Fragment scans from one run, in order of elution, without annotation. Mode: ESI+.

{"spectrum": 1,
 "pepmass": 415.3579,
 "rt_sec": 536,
 "peakList": [[119.082,100],[120.116,8],[127.022,12],[133.033,11],[246.987,12],[259.034,9],[277.026,14],[279.062,8],[295.067,29],[397.187,21]]}

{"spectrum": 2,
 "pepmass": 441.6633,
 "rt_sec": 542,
 "peakList": [[225.101,11],[315.158,16],[387.287,27],[397.293,17],[405.242,46],[406.284,13],[422.264,18],[423.243,100],[424.260,22],[425.287,14]]}

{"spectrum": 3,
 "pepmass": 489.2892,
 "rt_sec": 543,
 "peakList": [[251.047,19],[317.152,12],[329.111,12],[347.082,9],[365.143,12],[373.196,18],[435.221,10],[453.216,35],[471.214,100],[472.243,33]]}

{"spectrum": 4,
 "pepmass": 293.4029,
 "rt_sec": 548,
 "peakList": [[109.073,34],[137.067,100],[147.066,9],[165.133,67],[173.105,9],[229.150,9],[239.134,14],[257.134,15],[275.210,92],[276.141,17]]}

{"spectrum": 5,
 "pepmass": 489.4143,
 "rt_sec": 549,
 "peakList": [[251.026,13],[359.113,9],[428.477,9],[435.225,19],[453.215,25],[454.290,18],[470.231,16],[471.240,100],[472.204,22],[473.243,14]]}

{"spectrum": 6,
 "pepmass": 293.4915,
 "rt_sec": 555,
 "peakList": [[109.099,28],[119.072,8],[137.055,80],[155.099,10],[165.109,57],[169.098,9],[239.097,13],[257.110,16],[275.176,100],[276.184,10]]}

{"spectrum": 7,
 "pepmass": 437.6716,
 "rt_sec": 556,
 "peakList": [[253.114,28],[259.110,14],[279.128,20],[303.059,100],[304.073,18],[375.255,16],[403.230,14],[419.178,27],[420.273,29],[421.225,33]]}

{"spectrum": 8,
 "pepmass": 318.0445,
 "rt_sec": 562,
 "peakList": [[120.107,15],[161.108,7],[265.198,13],[270.275,10],[271.198,25],[282.209,30],[298.352,15],[299.201,29],[300.258,100],[314.741,9]]}

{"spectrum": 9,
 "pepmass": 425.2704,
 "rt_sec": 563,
 "peakList": [[211.135,72],[237.129,18],[265.098,25],[269.135,98],[283.134,53],[389.230,25],[405.222,57],[406.173,18],[407.242,100],[408.260,28]]}

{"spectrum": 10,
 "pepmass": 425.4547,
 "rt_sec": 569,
 "peakList": [[189.105,16],[211.120,81],[225.079,38],[227.078,22],[245.043,19],[269.144,100],[283.119,21],[389.233,23],[407.218,71],[408.265,15]]}

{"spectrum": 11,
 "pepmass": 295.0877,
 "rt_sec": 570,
 "peakList": [[109.048,8],[137.039,18],[165.061,5],[167.089,17],[177.144,8],[231.128,5],[241.141,10],[259.177,12],[277.209,100],[278.178,10]]}

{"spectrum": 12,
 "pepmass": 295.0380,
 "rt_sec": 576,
 "peakList": [[137.076,8],[165.090,7],[179.109,6],[239.161,7],[241.163,5],[257.211,13],[258.216,6],[275.174,100],[276.175,15],[277.175,34]]}

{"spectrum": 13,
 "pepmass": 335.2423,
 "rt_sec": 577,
 "peakList": [[209.129,7],[223.068,6],[288.155,6],[292.214,8],[306.203,6],[315.160,36],[316.151,13],[317.131,100],[318.167,9],[333.278,6]]}

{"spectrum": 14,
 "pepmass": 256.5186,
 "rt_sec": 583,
 "peakList": [[123.017,52],[137.084,33],[169.084,55],[173.022,36],[181.084,41],[183.090,100],[225.035,34],[237.038,78],[238.136,48],[248.084,74]]}

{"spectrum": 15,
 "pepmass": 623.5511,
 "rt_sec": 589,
 "peakList": [[369.162,64],[423.154,100],[424.141,12],[477.154,77],[495.314,55],[496.235,18],[551.187,74],[552.211,30],[569.152,97],[570.128,20]]}

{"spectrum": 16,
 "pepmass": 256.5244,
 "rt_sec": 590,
 "peakList": [[183.060,100],[184.022,8],[185.080,8],[209.053,7],[213.003,11],[219.159,7],[229.176,9],[237.047,24],[239.145,20],[239.928,8]]}

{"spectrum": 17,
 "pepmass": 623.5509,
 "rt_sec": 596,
 "peakList": [[349.096,24],[369.107,69],[423.156,100],[424.231,39],[477.259,41],[495.238,53],[551.146,76],[569.190,52],[605.312,58],[606.292,79]]}

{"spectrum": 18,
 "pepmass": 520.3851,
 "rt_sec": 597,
 "peakList": [[184.034,29],[356.266,4],[501.235,6],[502.309,100],[503.306,35]]}

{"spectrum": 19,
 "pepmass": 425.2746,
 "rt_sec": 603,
 "peakList": [[169.092,24],[171.099,34],[209.103,19],[227.160,18],[229.141,100],[267.144,33],[389.264,33],[405.257,17],[407.243,88],[408.244,23]]}

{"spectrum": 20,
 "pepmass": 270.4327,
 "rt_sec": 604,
 "peakList": [[148.079,23],[157.062,28],[161.020,24],[170.084,33],[210.989,24],[222.909,20],[225.168,38],[249.991,26],[251.207,100],[252.076,23]]}

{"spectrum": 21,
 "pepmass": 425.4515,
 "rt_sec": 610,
 "peakList": [[211.092,17],[225.104,13],[249.104,8],[267.172,9],[319.156,23],[371.249,8],[389.250,100],[390.226,30],[407.265,22],[408.252,7]]}

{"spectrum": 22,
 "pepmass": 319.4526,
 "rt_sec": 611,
 "peakList": [[135.053,11],[163.111,12],[189.057,20],[219.037,14],[265.178,11],[273.212,27],[288.087,11],[300.195,65],[301.157,100],[303.194,16]]}

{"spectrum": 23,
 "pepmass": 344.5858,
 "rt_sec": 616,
 "peakList": [[102.086,43],[120.058,79],[163.063,7],[300.306,100],[301.333,18]]}

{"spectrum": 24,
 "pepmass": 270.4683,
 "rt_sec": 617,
 "peakList": [[121.053,52],[185.222,59],[199.002,71],[213.023,57],[215.115,55],[217.147,41],[235.241,66],[251.149,93],[252.150,59],[253.167,100]]}

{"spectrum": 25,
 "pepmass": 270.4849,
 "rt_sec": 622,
 "peakList": [[112.968,24],[135.116,17],[183.188,17],[186.959,16],[226.959,15],[233.144,15],[244.803,18],[251.127,51],[252.202,15],[253.170,100]]}

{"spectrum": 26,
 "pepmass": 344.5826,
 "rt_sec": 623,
 "peakList": [[102.088,43],[120.119,80],[186.229,14],[300.251,100],[310.295,11],[325.099,17],[326.264,17],[327.127,22],[328.302,46],[334.178,12]]}

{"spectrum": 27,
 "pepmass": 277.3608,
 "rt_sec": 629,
 "peakList": [[107.110,52],[135.125,80],[147.113,69],[149.069,95],[161.084,100],[163.087,76],[175.113,52],[217.139,53],[241.181,96],[259.153,93]]}

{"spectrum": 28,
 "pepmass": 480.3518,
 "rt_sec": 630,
 "peakList": [[323.300,12],[339.270,100],[340.297,34],[348.128,6],[409.194,11],[419.370,5],[461.266,17],[462.226,22],[463.164,14],[464.192,9]]}

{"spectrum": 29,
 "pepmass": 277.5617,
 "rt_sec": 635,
 "peakList": [[119.107,35],[135.076,75],[147.117,54],[149.061,100],[163.120,68],[171.151,35],[217.151,35],[231.214,36],[241.153,66],[259.157,94]]}

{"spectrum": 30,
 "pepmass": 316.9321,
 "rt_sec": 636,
 "peakList": [[177.022,37],[219.146,40],[231.072,40],[238.742,37],[257.268,36],[260.116,67],[280.081,52],[291.053,77],[297.114,100],[298.181,52]]}

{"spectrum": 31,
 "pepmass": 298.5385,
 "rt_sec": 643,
 "peakList": [[158.194,79],[222.778,12],[263.118,14],[271.053,8],[279.144,100],[280.124,10],[281.027,22],[282.134,19],[289.178,8],[296.147,12]]}

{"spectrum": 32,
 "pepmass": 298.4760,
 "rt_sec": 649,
 "peakList": [[243.152,5],[261.197,15],[262.196,4],[279.188,100],[280.105,15]]}

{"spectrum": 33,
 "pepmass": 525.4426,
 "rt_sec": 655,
 "peakList": [[152.036,41],[179.978,14],[293.088,100],[294.054,19],[295.092,44],[337.055,22],[393.185,26],[407.159,14],[421.182,32],[445.284,13]]}

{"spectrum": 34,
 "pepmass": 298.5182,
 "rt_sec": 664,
 "peakList": [[140.979,14],[181.990,28],[253.178,34],[261.178,31],[263.241,28],[269.272,21],[270.272,17],[278.197,23],[279.227,100],[280.201,13]]}

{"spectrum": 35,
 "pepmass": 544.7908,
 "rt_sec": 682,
 "peakList": [[241.134,9],[251.077,8],[377.267,100],[378.317,28],[393.297,30],[394.253,9],[411.219,21],[412.289,12],[525.303,9],[526.256,10]]}

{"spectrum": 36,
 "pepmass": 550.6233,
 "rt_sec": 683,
 "peakList": [[236.060,100],[237.107,13],[238.081,8],[293.054,6],[294.141,12],[504.295,6],[532.237,5],[534.289,5]]}

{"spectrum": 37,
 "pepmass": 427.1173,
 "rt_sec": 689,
 "peakList": [[281.134,20],[303.141,15],[365.157,100],[366.126,17],[381.312,15],[389.253,16],[407.241,33],[408.279,21],[409.270,46],[410.259,11]]}

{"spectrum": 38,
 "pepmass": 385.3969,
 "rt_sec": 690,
 "peakList": [[165.101,58],[169.990,60],[255.178,78],[311.368,61],[312.036,95],[321.975,74],[362.328,72],[363.013,83],[366.104,100],[367.171,97]]}

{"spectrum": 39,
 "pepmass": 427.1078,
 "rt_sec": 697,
 "peakList": [[283.138,16],[301.206,15],[303.209,17],[365.226,13],[389.243,20],[391.257,22],[407.249,100],[408.246,34],[409.254,91],[410.282,21]]}

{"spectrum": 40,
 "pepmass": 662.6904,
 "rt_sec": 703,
 "peakList": [[218.046,11],[336.116,69],[337.144,17],[449.242,30],[450.159,5],[535.231,4],[549.255,100],[550.255,30],[551.206,8]]}

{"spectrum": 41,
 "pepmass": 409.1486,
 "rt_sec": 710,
 "peakList": [[209.118,10],[211.078,7],[213.087,9],[267.135,100],[268.127,25],[269.150,12],[309.181,7],[321.160,7],[389.206,8],[391.242,16]]}

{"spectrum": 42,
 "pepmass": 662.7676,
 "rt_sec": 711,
 "peakList": [[336.159,100],[337.121,23],[449.215,32],[450.155,12],[481.193,12],[549.231,99],[550.259,28],[551.332,45],[607.305,17],[644.431,20]]}

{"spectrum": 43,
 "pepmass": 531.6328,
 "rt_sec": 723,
 "peakList": [[169.057,46],[337.209,76],[349.102,46],[417.366,25],[471.229,95],[472.275,45],[487.395,100],[488.198,52],[512.343,88],[513.307,96]]}

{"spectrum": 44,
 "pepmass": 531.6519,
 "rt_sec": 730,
 "peakList": [[207.106,17],[407.155,20],[469.283,31],[471.303,100],[472.194,31],[487.255,29],[509.275,20],[512.319,31],[513.323,51],[514.211,37]]}

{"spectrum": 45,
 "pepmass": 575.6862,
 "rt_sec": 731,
 "peakList": [[319.042,32],[365.226,35],[432.183,46],[477.197,30],[525.241,26],[556.359,36],[557.311,100],[558.292,40],[559.054,32],[559.329,45]]}

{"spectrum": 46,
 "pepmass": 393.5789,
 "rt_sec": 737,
 "peakList": [[249.108,14],[251.164,26],[253.140,100],[254.131,13],[267.118,43],[269.191,17],[291.163,14],[375.273,95],[376.288,19],[377.258,29]]}

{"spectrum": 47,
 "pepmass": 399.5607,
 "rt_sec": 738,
 "peakList": [[266.152,39],[294.065,36],[314.192,34],[350.318,51],[363.184,47],[367.273,39],[380.153,40],[380.374,92],[381.236,100],[382.302,60]]}

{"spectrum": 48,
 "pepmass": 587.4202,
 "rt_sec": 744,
 "peakList": [[333.176,20],[423.226,7],[509.297,5],[527.301,100],[528.267,35],[529.264,5]]}

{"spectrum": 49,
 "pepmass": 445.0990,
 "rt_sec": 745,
 "peakList": [[257.129,16],[285.137,16],[303.160,18],[317.209,17],[381.295,10],[385.203,11],[409.242,24],[425.294,10],[427.273,100],[428.249,14]]}

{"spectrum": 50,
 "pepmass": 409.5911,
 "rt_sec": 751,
 "peakList": [[199.047,10],[211.126,73],[212.085,11],[245.133,7],[267.109,11],[269.124,100],[270.143,21],[321.158,9],[391.248,22],[392.239,9]]}

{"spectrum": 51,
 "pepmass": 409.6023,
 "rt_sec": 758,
 "peakList": [[173.073,8],[211.092,59],[212.160,13],[251.104,11],[267.124,11],[269.144,100],[270.132,25],[285.113,12],[391.260,31],[393.296,15]]}

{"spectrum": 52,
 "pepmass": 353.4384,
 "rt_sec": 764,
 "peakList": [[103.082,37],[227.101,37],[228.990,52],[233.023,57],[277.084,40],[310.960,49],[333.147,39],[334.094,100],[335.367,95],[340.116,47]]}

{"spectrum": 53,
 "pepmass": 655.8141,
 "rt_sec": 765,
 "peakList": [[359.111,30],[375.346,42],[618.332,31],[619.243,47],[621.404,28],[636.287,37],[637.390,90],[638.081,31],[638.470,100],[639.412,89]]}

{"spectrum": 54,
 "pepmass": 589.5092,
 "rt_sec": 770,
 "peakList": [[293.104,41],[294.089,12],[295.120,21],[335.211,55],[363.169,27],[423.195,94],[511.313,12],[529.310,100],[530.286,32],[571.352,12]]}

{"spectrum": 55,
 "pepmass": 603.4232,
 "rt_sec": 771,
 "peakList": [[483.323,100],[484.371,20],[499.428,5],[523.272,15],[524.395,6]]}

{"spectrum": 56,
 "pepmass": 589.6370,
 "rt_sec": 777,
 "peakList": [[335.196,17],[529.314,100],[530.282,30],[531.269,6]]}

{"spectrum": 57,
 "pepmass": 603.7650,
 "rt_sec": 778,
 "peakList": [[252.241,25],[271.178,27],[297.053,33],[334.084,44],[350.178,29],[411.325,34],[483.269,100],[483.466,29],[545.163,41],[574.364,24]]}

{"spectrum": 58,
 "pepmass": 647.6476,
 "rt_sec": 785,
 "peakList": [[442.289,35],[527.341,100],[547.316,29],[591.247,36],[611.378,76],[627.412,37],[628.297,63],[629.013,29],[629.184,22],[629.456,34]]}

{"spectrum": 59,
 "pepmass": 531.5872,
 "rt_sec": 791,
 "peakList": [[236.124,8],[335.201,37],[336.181,11],[365.157,11],[453.267,11],[471.289,100],[472.295,31],[473.328,7]]}

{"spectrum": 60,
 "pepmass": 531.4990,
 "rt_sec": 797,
 "peakList": [[179.025,36],[207.073,11],[236.089,39],[237.135,9],[318.147,19],[335.188,62],[336.118,9],[365.213,20],[471.318,100],[472.302,29]]}

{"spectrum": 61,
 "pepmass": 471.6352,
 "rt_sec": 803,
 "peakList": [[194.146,33],[243.210,37],[261.045,72],[282.960,52],[383.181,47],[410.241,39],[427.397,100],[452.113,55],[453.365,62],[462.273,44]]}

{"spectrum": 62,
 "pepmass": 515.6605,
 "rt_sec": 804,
 "peakList": [[210.116,31],[340.086,25],[369.178,26],[394.335,27],[447.241,30],[471.397,56],[484.241,48],[496.281,52],[497.165,59],[497.364,100]]}

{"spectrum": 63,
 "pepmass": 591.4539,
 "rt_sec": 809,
 "peakList": [[293.081,43],[294.055,22],[295.110,21],[311.098,13],[337.245,32],[363.199,38],[423.189,100],[424.199,15],[531.261,37],[532.350,10]]}

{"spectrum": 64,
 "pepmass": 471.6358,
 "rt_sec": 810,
 "peakList": [[188.035,91],[330.248,62],[413.204,70],[420.772,55],[427.269,72],[427.432,51],[452.336,88],[453.164,67],[453.411,100],[455.170,47]]}

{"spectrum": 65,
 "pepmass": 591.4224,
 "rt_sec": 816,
 "peakList": [[293.078,37],[294.042,15],[295.145,22],[311.142,23],[337.227,38],[363.154,24],[423.195,100],[424.204,13],[531.307,34],[573.268,14]]}

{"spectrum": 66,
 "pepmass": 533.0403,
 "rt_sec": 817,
 "peakList": [[179.039,34],[235.074,31],[236.090,100],[251.122,29],[305.154,33],[319.136,25],[337.229,56],[365.183,85],[471.314,43],[473.326,55]]}

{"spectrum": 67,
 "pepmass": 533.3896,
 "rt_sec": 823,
 "peakList": [[179.052,13],[235.062,31],[236.093,83],[237.114,17],[305.152,33],[319.222,13],[337.192,68],[365.207,100],[366.195,16],[473.340,37]]}

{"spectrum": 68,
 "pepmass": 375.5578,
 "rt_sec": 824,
 "peakList": [[157.045,10],[209.045,15],[223.116,24],[235.060,11],[249.115,100],[250.134,33],[251.119,75],[277.143,18],[291.124,9],[305.173,13]]}

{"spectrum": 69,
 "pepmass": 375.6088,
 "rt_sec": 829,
 "peakList": [[157.125,15],[209.074,15],[223.084,18],[225.151,11],[235.166,11],[249.106,100],[250.126,38],[251.121,56],[252.160,13],[291.166,14]]}

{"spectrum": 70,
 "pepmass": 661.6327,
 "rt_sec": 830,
 "peakList": [[349.282,72],[380.121,69],[489.376,64],[551.216,100],[576.709,65],[597.436,86],[598.179,97],[625.420,81],[631.192,67],[644.225,91]]}

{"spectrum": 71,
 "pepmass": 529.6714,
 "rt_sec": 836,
 "peakList": [[270.240,59],[405.131,38],[417.209,46],[482.159,50],[483.315,47],[484.205,52],[500.403,71],[502.251,71],[510.303,39],[512.352,100]]}

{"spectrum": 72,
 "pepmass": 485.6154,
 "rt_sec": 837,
 "peakList": [[253.149,24],[255.108,100],[256.008,24],[419.304,25],[466.370,24],[467.287,22],[468.325,21],[481.169,26],[481.434,21],[483.324,41]]}

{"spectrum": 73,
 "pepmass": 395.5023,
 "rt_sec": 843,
 "peakList": [[241.146,9],[251.137,31],[269.172,36],[293.160,33],[307.193,14],[311.182,100],[312.193,20],[325.174,13],[377.301,63],[378.293,23]]}

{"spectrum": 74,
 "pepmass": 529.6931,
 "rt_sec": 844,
 "peakList": [[464.391,46],[464.796,49],[465.049,60],[465.303,51],[466.225,68],[483.203,58],[485.216,93],[511.330,100],[512.322,88],[513.309,65]]}

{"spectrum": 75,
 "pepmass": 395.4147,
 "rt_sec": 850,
 "peakList": [[251.150,22],[253.174,100],[254.178,22],[269.186,26],[293.187,17],[311.177,48],[375.265,28],[376.304,12],[377.279,53],[378.277,12]]}

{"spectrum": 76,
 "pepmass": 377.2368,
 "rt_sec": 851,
 "peakList": [[157.071,48],[159.111,41],[171.083,49],[197.085,33],[237.122,30],[249.110,76],[251.165,100],[291.111,31],[293.159,98],[305.187,51]]}

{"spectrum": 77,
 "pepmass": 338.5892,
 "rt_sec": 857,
 "peakList": [[106.102,6],[134.088,100],[135.081,11],[226.124,6],[253.237,4],[266.171,20],[267.155,43],[268.181,6],[282.255,7],[305.053,5]]}

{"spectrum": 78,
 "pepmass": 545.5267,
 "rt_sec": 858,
 "peakList": [[329.105,18],[330.120,43],[331.123,12],[349.273,10],[485.312,26],[525.389,100],[526.375,55],[527.394,23],[528.342,15],[543.393,14]]}

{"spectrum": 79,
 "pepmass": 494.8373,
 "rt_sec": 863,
 "peakList": [[242.295,9],[268.329,7],[270.296,100],[271.335,18]]}

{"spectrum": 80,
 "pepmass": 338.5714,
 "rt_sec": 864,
 "peakList": [[134.054,44],[135.108,14],[139.021,8],[149.119,17],[163.147,12],[266.180,15],[267.226,26],[296.263,9],[303.295,86],[321.247,100]]}

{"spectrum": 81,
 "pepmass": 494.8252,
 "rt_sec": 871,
 "peakList": [[239.057,19],[270.304,100],[271.252,36],[283.139,12],[298.268,11],[433.254,28],[434.272,12],[475.360,12],[477.294,23],[478.405,33]]}

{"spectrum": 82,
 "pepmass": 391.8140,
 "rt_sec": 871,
 "peakList": [[148.989,100],[167.001,22],[249.114,10],[265.169,9],[267.141,11],[268.110,47],[268.966,7],[275.124,10],[279.044,34],[373.259,7]]}

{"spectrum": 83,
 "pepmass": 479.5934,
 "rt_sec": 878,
 "peakList": [[197.061,100],[198.077,12],[222.139,8],[322.157,6],[367.089,5],[449.709,5],[460.298,12],[462.364,5],[463.275,6],[475.408,5]]}

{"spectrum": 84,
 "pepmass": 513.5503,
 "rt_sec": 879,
 "peakList": [[256.218,16],[327.208,16],[422.421,9],[477.351,19],[478.285,9],[479.339,100],[480.244,10],[494.345,23],[495.296,13],[511.525,22]]}

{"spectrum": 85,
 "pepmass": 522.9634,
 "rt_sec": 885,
 "peakList": [[268.249,5],[270.318,82],[271.293,10],[294.053,6],[296.296,6],[297.108,7],[298.325,100],[299.281,23],[330.210,5],[465.349,23]]}

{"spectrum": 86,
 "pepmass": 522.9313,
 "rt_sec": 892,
 "peakList": [[268.305,8],[270.297,64],[271.189,9],[298.304,100],[299.332,18],[409.304,15],[463.182,10],[465.350,9],[504.345,10],[505.293,23]]}

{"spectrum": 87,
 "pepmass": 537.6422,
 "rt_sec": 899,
 "peakList": [[197.073,15],[213.076,9],[255.100,100],[256.079,13],[491.318,16],[492.352,7]]}

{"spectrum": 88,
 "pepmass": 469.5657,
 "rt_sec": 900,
 "peakList": [[339.117,37],[385.272,47],[413.201,49],[420.272,52],[433.325,39],[436.337,50],[451.224,54],[452.162,100],[453.428,42],[460.273,41]]}

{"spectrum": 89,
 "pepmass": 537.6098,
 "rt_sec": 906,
 "peakList": [[197.015,15],[213.084,5],[255.119,100],[256.104,12]]}

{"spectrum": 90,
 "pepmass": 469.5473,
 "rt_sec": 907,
 "peakList": [[283.143,73],[300.253,49],[326.985,38],[328.157,68],[337.168,46],[339.148,100],[340.068,50],[450.254,48],[451.215,71],[452.266,40]]}

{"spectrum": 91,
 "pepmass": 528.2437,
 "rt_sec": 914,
 "peakList": [[255.141,23],[256.107,18],[327.117,19],[433.407,16],[443.275,25],[491.392,100],[492.299,16],[511.291,18],[512.276,18],[526.401,21]]}

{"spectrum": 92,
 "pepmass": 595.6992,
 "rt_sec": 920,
 "peakList": [[255.114,27],[271.131,15],[313.156,100],[314.156,14]]}

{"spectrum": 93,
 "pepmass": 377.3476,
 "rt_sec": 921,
 "peakList": [[183.078,14],[237.138,16],[249.148,16],[251.149,69],[252.172,21],[253.168,29],[283.228,20],[293.152,100],[294.204,23],[307.210,30]]}

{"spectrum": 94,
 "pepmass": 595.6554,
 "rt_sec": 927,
 "peakList": [[255.090,31],[256.128,7],[271.077,23],[313.170,100],[314.150,17],[317.185,8]]}

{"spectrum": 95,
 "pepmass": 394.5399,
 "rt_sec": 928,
 "peakList": [[134.105,100],[135.132,10],[282.201,9],[322.226,31],[323.240,37],[324.230,6]]}

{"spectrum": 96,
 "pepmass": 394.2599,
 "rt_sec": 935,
 "peakList": [[134.098,25],[211.074,7],[213.130,8],[267.137,24],[268.119,100],[269.188,32],[322.196,11],[323.218,15],[335.218,11],[375.352,7]]}

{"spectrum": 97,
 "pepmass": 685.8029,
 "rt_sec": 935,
 "peakList": [[382.898,69],[401.991,33],[428.422,100],[445.209,30],[515.556,29],[552.241,62],[569.178,34],[648.553,26],[654.272,35],[667.616,56]]}

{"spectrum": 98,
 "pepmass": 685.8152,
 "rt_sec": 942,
 "peakList": [[354.897,43],[428.382,56],[452.880,46],[515.227,59],[611.355,50],[612.335,100],[623.178,45],[640.178,52],[666.473,46],[683.380,79]]}

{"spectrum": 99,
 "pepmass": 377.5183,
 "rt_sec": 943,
 "peakList": [[183.127,14],[213.113,12],[251.155,34],[252.179,12],[253.140,25],[283.270,14],[293.170,100],[294.160,17],[297.228,11],[307.166,17]]}

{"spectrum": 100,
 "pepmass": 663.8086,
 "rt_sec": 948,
 "peakList": [[495.247,28],[496.288,16],[497.307,5],[551.301,84],[552.260,38],[607.306,100],[608.293,34]]}

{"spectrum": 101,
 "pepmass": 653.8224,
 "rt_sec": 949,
 "peakList": [[271.114,11],[313.164,35],[314.171,7],[329.161,18],[330.169,4],[371.204,100],[372.221,14]]}

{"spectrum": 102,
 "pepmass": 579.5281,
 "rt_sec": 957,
 "peakList": [[297.083,44],[467.225,17],[519.380,100],[520.464,23],[533.382,17],[535.313,17],[547.304,32],[548.450,18],[561.386,17],[562.404,26]]}

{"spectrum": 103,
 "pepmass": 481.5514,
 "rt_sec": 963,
 "peakList": [[325.180,15],[355.180,100],[356.209,19],[453.231,4]]}

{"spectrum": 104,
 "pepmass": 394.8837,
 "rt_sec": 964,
 "peakList": [[134.094,45],[251.104,45],[268.197,25],[269.134,53],[293.183,53],[307.254,24],[311.208,96],[325.266,28],[377.287,100],[378.244,22]]}

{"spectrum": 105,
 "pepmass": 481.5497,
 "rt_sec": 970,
 "peakList": [[239.084,8],[283.110,16],[325.190,13],[355.185,100],[356.164,19],[435.226,7],[453.223,8],[462.308,8],[463.274,8],[465.222,9]]}

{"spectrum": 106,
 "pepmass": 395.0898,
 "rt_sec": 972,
 "peakList": [[134.091,100],[267.106,19],[268.119,46],[269.136,32],[282.222,27],[293.187,22],[311.165,37],[322.213,28],[323.219,54],[377.277,58]]}

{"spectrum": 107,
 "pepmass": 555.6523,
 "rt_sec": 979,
 "peakList": [[461.332,24],[462.332,4],[519.381,100],[520.370,23]]}

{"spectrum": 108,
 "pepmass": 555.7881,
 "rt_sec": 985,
 "peakList": [[461.341,17],[462.379,4],[519.370,100],[520.366,30],[521.361,7]]}

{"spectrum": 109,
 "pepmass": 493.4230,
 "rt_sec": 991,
 "peakList": [[269.096,12],[381.240,100],[382.229,20]]}

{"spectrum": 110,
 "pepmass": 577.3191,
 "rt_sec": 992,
 "peakList": [[237.145,12],[253.153,18],[295.147,57],[296.174,8],[325.202,6],[393.123,10],[394.203,5],[535.320,100],[536.352,37],[575.344,52]]}

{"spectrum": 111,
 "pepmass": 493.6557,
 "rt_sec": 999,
 "peakList": [[243.178,26],[261.195,35],[262.219,12],[269.148,10],[279.184,31],[381.244,74],[382.269,13],[474.555,9],[475.360,100],[476.356,29]]}

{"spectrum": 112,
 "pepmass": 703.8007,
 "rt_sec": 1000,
 "peakList": [[263.145,16],[285.027,7],[419.133,62],[420.137,15],[569.328,100],[570.361,18],[571.325,5],[628.303,5],[685.388,8],[701.437,5]]}

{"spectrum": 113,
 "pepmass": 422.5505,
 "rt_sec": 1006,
 "peakList": [[134.084,46],[148.119,14],[195.110,8],[296.184,13],[322.236,9],[336.227,100],[337.249,40],[338.240,10],[350.252,11],[351.309,7]]}

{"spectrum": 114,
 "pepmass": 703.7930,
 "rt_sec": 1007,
 "peakList": [[263.248,16],[285.024,14],[314.213,15],[419.104,47],[448.126,14],[569.382,100],[573.361,15],[633.652,22],[684.416,18],[701.360,23]]}

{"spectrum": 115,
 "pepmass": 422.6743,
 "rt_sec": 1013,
 "peakList": [[134.087,21],[148.074,14],[296.184,6],[322.179,10],[336.263,100],[337.246,41],[338.253,6],[350.256,10],[351.201,7],[364.217,4]]}

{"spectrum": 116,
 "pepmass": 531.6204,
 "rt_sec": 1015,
 "peakList": [[195.044,80],[251.091,35],[339.238,23],[349.112,100],[350.147,24],[363.205,24],[365.220,24],[485.188,38],[514.416,37],[515.259,47]]}

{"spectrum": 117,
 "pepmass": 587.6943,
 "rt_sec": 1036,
 "peakList": [[335.163,59],[443.413,30],[467.381,69],[468.334,51],[474.314,81],[475.339,39],[530.362,100],[531.322,78],[568.331,40],[571.395,49]]}

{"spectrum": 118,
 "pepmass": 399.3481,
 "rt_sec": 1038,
 "peakList": [[191.141,31],[198.992,56],[212.149,31],[216.996,99],[257.190,32],[282.230,44],[313.154,33],[327.292,100],[384.315,46],[397.403,30]]}

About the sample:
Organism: Fungi
Instrument: amaZon X
Preparation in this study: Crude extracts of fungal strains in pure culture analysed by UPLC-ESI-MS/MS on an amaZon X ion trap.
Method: UPLC-ESI-MS/MS, amaZon X
Setting: root endosphere isolate
Material: crude extract of pure fungal culture
Data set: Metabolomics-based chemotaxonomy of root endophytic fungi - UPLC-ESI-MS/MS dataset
